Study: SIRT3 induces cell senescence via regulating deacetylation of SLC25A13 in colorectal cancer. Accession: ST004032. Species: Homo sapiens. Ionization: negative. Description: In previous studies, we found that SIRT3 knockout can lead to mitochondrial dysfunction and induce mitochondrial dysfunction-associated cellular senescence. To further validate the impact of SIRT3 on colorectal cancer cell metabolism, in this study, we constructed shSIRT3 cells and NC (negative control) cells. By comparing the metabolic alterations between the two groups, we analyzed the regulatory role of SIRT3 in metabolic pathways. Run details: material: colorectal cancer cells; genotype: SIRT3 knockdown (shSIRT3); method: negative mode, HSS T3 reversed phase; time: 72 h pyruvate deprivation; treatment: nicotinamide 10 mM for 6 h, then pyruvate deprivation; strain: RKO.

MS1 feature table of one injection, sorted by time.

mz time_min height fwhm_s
231.930 13.21 7.7e5 8
100.924 13.21 5.5e5 19
118.925 13.21 5.1e5 11
356.261 13.21 2.8e5 11
301.071 13.21 2.4e5 9
160.050 13.21 2.2e5 23
343.248 13.21 2.1e5 7
162.065 13.21 2.1e5 14
218.102 13.21 2.1e5 13
739.509 13.21 1.8e5 7
229.083 13.21 1.8e5 10
142.927 13.22 1.6e6 18
324.217 13.22 1.2e6 4
326.232 13.22 1.1e6 4
285.206 13.22 1.1e6 4
114.932 13.22 1.0e6 19
163.061 13.22 8.9e5 23
434.302 13.22 8.0e5 5
312.217 13.22 7.5e5 4
310.201 13.22 7.5e5 4
283.190 13.22 7.1e5 4
133.922 13.22 6.4e5 21
108.018 13.22 5.6e5 24
171.101 13.22 5.5e5 7
225.088 13.22 4.9e5 17
338.232 13.22 4.8e5 4
284.222 13.22 4.7e5 4
175.061 13.22 4.5e5 23
199.096 13.22 4.5e5 5
370.222 13.22 3.9e5 4
189.076 13.22 3.6e5 17
158.045 13.22 3.5e5 33
148.061 13.22 3.4e5 15
102.930 13.22 3.4e5 10
267.195 13.22 3.3e5 5
381.230 13.22 3.3e5 19
173.045 13.22 3.2e5 25
365.230 13.22 3.2e5 7
188.056 13.22 2.9e5 22
159.029 13.22 2.8e5 27
138.029 13.22 2.8e5 22
177.076 13.22 2.8e5 15
232.083 13.22 2.7e5 16
174.077 13.22 2.6e5 15
287.222 13.22 2.5e5 4
203.056 13.22 2.3e5 22
165.040 13.22 2.2e5 13
186.112 13.22 2.1e5 7
207.087 13.22 1.8e5 17
162.029 13.22 1.8e5 23
253.216 13.24 2.0e6 6
418.258 13.24 1.0e6 4
134.034 13.24 1.0e6 51
370.295 13.24 7.2e5 5
314.215 13.24 7.1e5 6
400.248 13.24 6.8e5 4
98.937 13.24 5.3e5 10
298.201 13.24 4.4e5 5
345.242 13.24 3.7e5 4
299.222 13.24 3.7e5 6
187.061 13.24 3.1e5 22
750.539 13.24 2.9e5 38
200.056 13.24 2.7e5 23
227.104 13.24 2.7e5 17
141.019 13.24 2.7e5 17
205.071 13.24 2.3e5 19
134.920 13.24 2.3e5 18
599.498 13.24 2.3e5 17
154.013 13.24 2.2e5 9
99.043 13.24 2.0e5 12
480.297 13.24 1.9e5 15
382.144 13.24 1.8e5 6
427.320 13.26 7.5e5 6
459.219 13.26 5.2e5 5
210.077 13.26 3.0e5 26
239.104 13.26 2.4e5 18
289.067 13.26 2.3e5 13
199.072 13.26 2.3e5 16
115.960 13.27 2.0e5 6
187.105 13.27 1.7e5 5
354.144 13.29 4.4e5 6
446.375 13.29 3.9e5 7
460.309 13.29 2.3e5 5
106.042 13.29 1.8e5 5
191.056 13.30 1.1e6 17
194.972 13.30 8.6e5 5
92.024 13.30 8.4e5 52
196.970 13.30 4.7e5 5
144.055 13.30 3.9e5 39
94.003 13.30 3.4e5 14
105.044 13.30 2.4e5 18
84.027 13.30 2.2e5 18
142.039 13.30 1.9e5 11
133.050 13.32 9.2e5 51
160.061 13.32 2.4e5 22
150.029 13.34 4.3e5 23
202.072 13.34 3.6e5 22
358.241 13.34 3.3e5 5
241.180 13.34 3.0e5 6
152.045 13.34 2.6e5 21
136.013 13.34 1.9e5 17
459.325 13.34 1.9e5 5
187.072 13.34 1.8e5 12
216.087 13.34 1.7e5 18
285.242 13.35 1.7e6 5
692.617 13.35 1.7e6 15
311.222 13.35 1.6e6 5
295.226 13.35 1.2e6 5
121.050 13.35 1.1e6 46
370.277 13.35 9.6e5 5
377.271 13.35 9.1e5 17
199.096 13.35 8.7e5 5
336.217 13.35 8.7e5 4
293.211 13.35 8.7e5 4
364.248 13.35 8.0e5 5
117.923 13.35 6.7e5 17
213.088 13.35 6.5e5 46
338.232 13.35 5.7e5 4
380.243 13.35 5.4e5 4
309.206 13.35 5.4e5 5
642.393 13.35 4.9e5 4
344.269 13.35 4.4e5 5
313.237 13.35 4.2e5 4
201.112 13.35 3.9e5 7
98.947 13.35 3.6e5 15
307.226 13.35 3.3e5 4
213.112 13.35 3.3e5 6
381.245 13.35 3.2e5 9
377.162 13.35 3.2e5 4
227.127 13.35 3.1e5 4
395.151 13.35 3.1e5 4
281.065 13.35 2.8e5 3
161.081 13.35 2.8e5 17
215.127 13.35 2.7e5 7
708.612 13.35 2.4e5 7
443.246 13.35 2.4e5 6
249.098 13.35 2.3e5 10
310.237 13.35 2.3e5 4
391.259 13.35 2.2e5 6
666.601 13.35 2.2e5 9
201.088 13.35 2.1e5 8
241.083 13.35 2.0e5 8
190.072 13.35 2.0e5 17
682.594 13.35 1.8e5 7
327.179 13.37 1.5e6 19
186.077 13.37 1.0e6 34
132.055 13.37 9.8e5 47
165.017 13.37 8.0e5 6
327.189 13.37 7.7e5 20
353.214 13.37 7.2e5 17
198.077 13.37 5.6e5 50
489.275 13.37 5.2e5 18
341.194 13.37 4.1e5 8
773.531 13.37 4.0e5 16
149.045 13.37 3.9e5 25
408.159 13.37 3.8e5 6
200.092 13.37 3.4e5 25
356.261 13.37 3.3e5 6
212.093 13.37 3.2e5 11
214.072 13.37 2.9e5 17
218.067 13.37 2.9e5 17
765.525 13.37 2.8e5 13
204.087 13.37 2.3e5 16
150.065 13.37 2.3e5 19
252.099 13.37 2.3e5 17
118.003 13.37 2.2e5 18
346.214 13.37 2.2e5 5
140.045 13.37 2.1e5 24
166.060 13.37 2.0e5 11
310.176 13.37 2.0e5 7
421.225 13.37 1.8e5 9
157.050 13.38 1.1e6 28
172.061 13.38 9.9e5 50
147.066 13.38 7.0e5 28
116.023 13.38 6.6e5 15
866.503 13.38 6.0e5 18
658.387 13.38 5.9e5 5
294.181 13.38 4.9e5 9
182.987 13.38 4.8e5 12
313.163 13.38 4.2e5 10
237.088 13.38 3.2e5 11
726.541 13.38 3.1e5 8
303.199 13.38 2.8e5 15
211.072 13.38 2.7e5 26
788.578 13.38 2.6e5 21
119.023 13.38 2.3e5 17
169.050 13.38 2.3e5 39
188.092 13.38 2.1e5 11
816.572 13.38 2.1e5 23
121.039 13.38 2.0e5 21
747.494 13.38 2.0e5 14
816.609 13.38 2.0e5 4
147.029 13.38 1.7e5 16
329.247 13.40 1.7e6 5
429.172 13.40 1.2e6 4
110.034 13.40 1.1e6 53
114.934 13.40 3.0e5 17
337.183 13.40 2.0e5 18
194.972 13.42 6.9e5 4
367.230 13.42 5.8e5 19
183.933 13.42 4.4e5 5
425.256 13.42 2.0e5 8
325.167 13.42 2.0e5 10
97.002 13.42 1.9e5 12
123.054 13.42 1.8e5 13
309.173 13.43 1.4e6 10
312.171 13.43 1.4e6 19
130.039 13.43 1.3e6 16
465.302 13.43 1.2e6 15
118.039 13.43 1.2e6 51
888.621 13.43 1.1e6 11
269.121 13.43 1.1e6 11
90.008 13.43 1.0e6 6
865.499 13.43 8.4e5 19
248.972 13.43 6.4e5 48
89.013 13.43 3.2e5 10
203.938 13.43 3.1e5 5
325.163 13.43 2.7e5 15
197.026 13.43 2.3e5 18
878.597 13.43 2.3e5 11
867.509 13.43 2.1e5 8
182.045 13.43 2.0e5 9
134.058 13.43 1.9e5 13
793.531 13.43 1.8e5 10
283.109 13.45 5.1e5 11
397.224 13.45 5.0e5 8
904.615 13.45 4.5e5 11
417.209 13.45 4.0e5 16
902.637 13.45 2.9e5 5
427.120 13.45 2.2e5 8
129.974 13.47 1.6e6 4
709.607 13.47 9.7e5 3
173.924 13.47 8.6e5 4
393.170 13.47 6.2e5 4
269.130 13.47 6.1e5 7
582.282 13.47 4.1e5 4
850.557 13.47 1.9e5 16
136.039 13.47 1.7e5 34
322.885 13.48 1.9e6 3
857.515 13.48 1.9e6 5
486.787 13.48 1.1e6 4
810.526 13.48 1.1e6 6
558.281 13.48 1.0e6 4
488.785 13.48 9.0e5 4
627.225 13.48 8.8e5 3
102.921 13.48 7.4e5 3
196.920 13.48 7.3e5 4
528.271 13.48 7.0e5 5
590.344 13.48 6.7e5 7
719.531 13.48 6.7e5 6
528.307 13.48 6.3e5 4
167.930 13.48 5.8e5 7
128.958 13.48 5.7e5 75
193.931 13.48 5.6e5 4
281.247 13.48 5.4e5 6
621.301 13.48 5.3e5 4
506.287 13.48 4.4e5 7
564.328 13.48 3.0e5 8
762.526 13.48 2.5e5 15
500.276 13.48 2.4e5 8
610.333 13.48 2.3e5 5
772.511 13.48 2.2e5 12
853.574 13.48 2.1e5 6
824.541 13.48 1.8e5 8
786.526 13.49 1.9e6 5
568.360 13.49 1.4e6 7
524.297 13.49 1.4e6 5
335.860 13.49 1.2e6 11
578.216 13.49 1.1e6 7
748.509 13.49 1.1e6 10
624.222 13.49 1.1e6 6
522.282 13.49 8.5e5 6
745.548 13.49 8.3e5 7
320.885 13.49 8.1e5 16
406.845 13.49 8.1e5 5
775.529 13.49 7.9e5 21
223.910 13.49 5.9e5 7
801.545 13.49 5.9e5 17
760.512 13.49 5.5e5 6
328.828 13.49 4.3e5 13
98.905 13.49 3.6e5 9
311.851 13.49 3.4e5 6
741.524 13.49 3.2e5 6
481.312 13.49 3.2e5 8
686.474 13.49 3.1e5 7
502.293 13.49 3.0e5 4
791.596 13.49 2.9e5 20
855.656 13.49 2.7e5 13
182.918 13.49 2.6e5 6
746.496 13.49 2.3e5 7
553.332 13.49 2.2e5 5
329.029 13.49 2.2e5 11
538.313 13.49 1.8e5 4
159.885 13.51 1.4e6 7
228.903 13.51 1.0e6 6
123.900 13.51 9.7e5 8
355.848 13.51 9.1e5 10
309.855 13.51 9.1e5 5
206.971 13.51 8.8e5 10
161.883 13.51 8.6e5 7
484.788 13.51 6.9e5 10
248.580 13.51 4.1e5 11
326.902 13.51 3.4e5 9
126.879 13.51 3.3e5 7
172.866 13.51 3.3e5 7
125.897 13.51 2.5e5 10
455.785 13.51 2.4e5 13
724.146 13.51 2.3e5 5
155.895 13.51 2.2e5 8
312.858 13.51 2.2e5 12
181.070 13.51 1.8e5 36
258.915 13.53 1.9e6 12
136.861 13.53 1.8e6 9
340.852 13.53 1.3e6 8
87.923 13.53 1.2e6 16
163.927 13.53 7.1e5 16
635.257 13.53 2.2e5 9
134.045 13.54 1.8e6 17
199.885 13.54 1.2e6 8
222.912 13.54 7.6e5 9
187.927 13.54 7.2e5 11
153.898 13.54 4.9e5 10
170.869 13.54 4.3e5 9
191.853 13.54 3.8e5 12
138.858 13.54 2.7e5 8
195.893 13.54 2.5e5 8
372.838 13.54 2.3e5 12
178.914 13.54 2.2e5 10
128.876 13.54 2.0e5 8
122.892 13.56 1.8e6 15
353.847 13.56 1.5e6 10
349.866 13.56 1.4e6 13
102.947 13.56 1.3e6 15
141.866 13.56 9.4e5 10
326.828 13.56 9.3e5 11
180.917 13.56 8.5e5 9
182.895 13.56 5.7e5 16
404.844 13.56 5.5e5 8
143.863 13.56 5.3e5 11
241.071 13.56 5.1e5 14
141.911 13.56 4.8e5 11
191.927 13.56 4.7e5 12
144.941 13.56 4.7e5 13
162.837 13.56 4.4e5 10
275.905 13.56 4.0e5 17
170.882 13.56 4.0e5 12
343.819 13.56 3.9e5 11
129.037 13.56 3.8e5 20
159.877 13.56 3.6e5 12
185.864 13.56 2.8e5 11
101.923 13.56 2.8e5 15
161.874 13.56 2.7e5 10
347.871 13.56 2.5e5 11
417.853 13.56 2.2e5 10
481.790 13.56 2.0e5 10
143.937 13.56 1.8e5 9
556.717 13.56 1.7e5 10
188.931 13.57 1.7e6 16
248.079 13.57 1.1e6 16
482.787 13.57 7.7e5 10
178.976 13.57 6.9e5 17
370.837 13.57 6.8e5 11
119.913 13.57 4.4e5 14
136.908 13.57 4.1e5 15
215.879 13.57 3.3e5 12
554.717 13.57 2.3e5 9
345.818 13.57 2.1e5 11
173.117 13.57 1.8e5 17
466.815 13.57 1.7e5 11
375.842 13.59 2.6e5 15
420.839 13.59 2.5e5 12
334.879 13.59 2.1e5 18
351.852 13.59 1.9e5 10
180.898 13.60 1.6e6 16
334.862 13.60 1.0e6 11
105.934 13.60 7.3e5 18
306.867 13.60 2.4e5 10
421.795 13.60 1.9e5 10
308.863 13.62 1.8e6 11
168.885 13.62 1.2e6 12
321.871 13.62 4.7e5 13
325.853 13.62 4.7e5 13
498.782 13.62 3.8e5 12
342.843 13.62 3.2e5 9
314.816 13.62 2.5e5 10
285.125 13.62 2.0e5 13
186.896 13.64 8.2e5 12
212.883 13.64 7.9e5 12
453.784 13.64 3.0e5 12
232.762 13.64 2.8e5 10
408.787 13.64 2.3e5 8
292.895 13.64 2.3e5 11
234.760 13.64 2.0e5 9
230.765 13.64 1.7e5 9
123.945 13.65 9.6e5 18
124.889 13.65 4.9e5 16
561.538 13.65 3.2e5 11
188.893 13.65 2.6e5 12
298.834 13.65 2.0e5 9
149.911 13.65 1.9e5 9
